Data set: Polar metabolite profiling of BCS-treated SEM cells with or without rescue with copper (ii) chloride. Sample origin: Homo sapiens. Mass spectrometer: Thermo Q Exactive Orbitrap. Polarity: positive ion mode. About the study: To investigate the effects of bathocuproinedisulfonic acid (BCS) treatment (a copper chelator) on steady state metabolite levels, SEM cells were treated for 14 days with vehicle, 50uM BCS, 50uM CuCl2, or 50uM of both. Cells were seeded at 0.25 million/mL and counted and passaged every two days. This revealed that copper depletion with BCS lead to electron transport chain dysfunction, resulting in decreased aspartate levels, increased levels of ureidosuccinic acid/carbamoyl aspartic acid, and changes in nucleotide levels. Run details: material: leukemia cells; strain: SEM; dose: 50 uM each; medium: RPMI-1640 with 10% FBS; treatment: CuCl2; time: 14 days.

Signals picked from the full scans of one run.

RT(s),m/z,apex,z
1110,623.824,1.3e6,-
1110,769.804,1.2e6,-
1110,550.839,1.1e6,-
1110,234.077,1.1e6,1
1110,466.839,9.4e5,-
1112,380.873,3.1e7,1
1112,446.845,2.3e7,1
1112,486.838,1.2e7,1
1112,402.881,1.1e7,1
1112,552.811,1.0e7,-
1112,252.928,6.4e6,1
1112,570.844,6.0e6,1
1112,464.881,5.1e6,1
1112,358.891,4.9e6,1
1112,636.789,4.1e6,1
1112,658.771,3.7e6,1
1112,698.787,3.5e6,1
1112,822.789,2.5e6,1
1112,212.936,2.3e6,-
1112,782.768,2.0e6,1
1112,720.770,2.0e6,-
1112,727.816,1.8e6,1
1112,665.817,1.8e6,1
1112,760.785,1.7e6,1
1112,804.752,1.6e6,-
1112,581.836,1.6e6,1
1112,685.823,1.5e6,-
1112,354.894,1.5e6,-
1112,764.731,1.3e6,-
1112,928.754,1.3e6,-
1112,539.847,1.3e6,-
1112,698.760,1.2e6,-
1112,844.767,1.2e6,1
1112,864.777,1.2e6,-
1112,811.798,1.1e6,1
1112,895.780,1.0e6,-
1112,603.818,1.0e6,-
1112,826.735,9.5e5,1
1112,358.917,9.3e5,-
1112,791.787,8.8e5,-
1112,948.758,8.7e5,-
1112,875.768,8.3e5,-
1113,128.953,4.0e8,1
1113,234.917,1.0e8,1
1113,340.880,4.7e7,1
1113,318.899,1.4e7,1
1113,296.917,7.8e6,1
1113,508.846,6.0e6,1
1113,530.828,5.0e6,1
1113,676.804,4.4e6,1
1113,314.902,3.8e6,-
1113,716.824,3.5e6,1
1113,420.866,1.9e6,-
1113,398.883,1.7e6,-
1113,643.834,1.7e6,1
1113,674.831,1.1e6,-
1113,718.797,9.1e5,-
1113,528.856,8.4e5,-
1113,519.838,8.3e5,-
1113,466.855,8.2e5,-
1115,274.910,9.5e7,1
1115,168.946,4.1e7,1
1115,424.863,9.8e6,1
1115,208.938,8.0e6,-
1115,654.826,5.0e6,1
1115,592.827,4.8e6,1
1115,632.843,4.1e6,1
1115,526.883,3.6e6,1
1115,800.806,2.4e6,1
1115,884.788,1.9e6,1
1115,694.841,1.3e6,-
1115,499.827,1.2e6,-
1115,634.816,1.1e6,1
1115,707.806,1.1e6,-
1115,833.781,9.2e5,-
1116,128.957,3.9e6,-
1116,548.866,3.5e6,1
1116,592.801,3.4e6,-
1116,380.898,3.3e6,1
1116,128.948,2.5e6,-
1116,128.960,2.1e6,-
1116,968.770,1.4e6,1
1116,610.860,1.4e6,-
1116,780.796,1.2e6,1
1116,541.820,1.1e6,-
1116,128.961,1.0e6,-
1116,853.786,1.0e6,-
1116,561.826,8.2e5,-
1117,738.807,3.0e6,-
1117,435.854,1.0e6,-
1117,742.753,9.9e5,-
1122,128.949,2.1e6,-
1128,128.949,9.4e5,-
1129,171.149,1.6e6,-
1131,144.927,2.4e6,-
1137,149.023,2.4e6,-
1137,114.091,1.4e6,-
1140,250.891,1.6e6,-
1140,290.884,1.3e6,-
1140,184.920,8.7e5,-
1141,144.927,9.6e6,1
1143,266.865,1.1e6,-
1144,78.956,1.5e6,-
1147,282.839,1.1e6,-
1149,160.901,9.8e6,1
1153,298.813,1.4e6,1
1153,96.928,1.1e6,-
1155,176.875,1.6e7,1
1155,94.930,6.9e6,-
1155,314.787,1.2e6,-
1161,250.051,1.4e6,1
1181,171.149,1.4e6,-
1190,171.149,1.4e6,-
1190,128.954,1.2e6,-
1192,149.023,2.4e6,-
1196,128.954,1.3e6,-
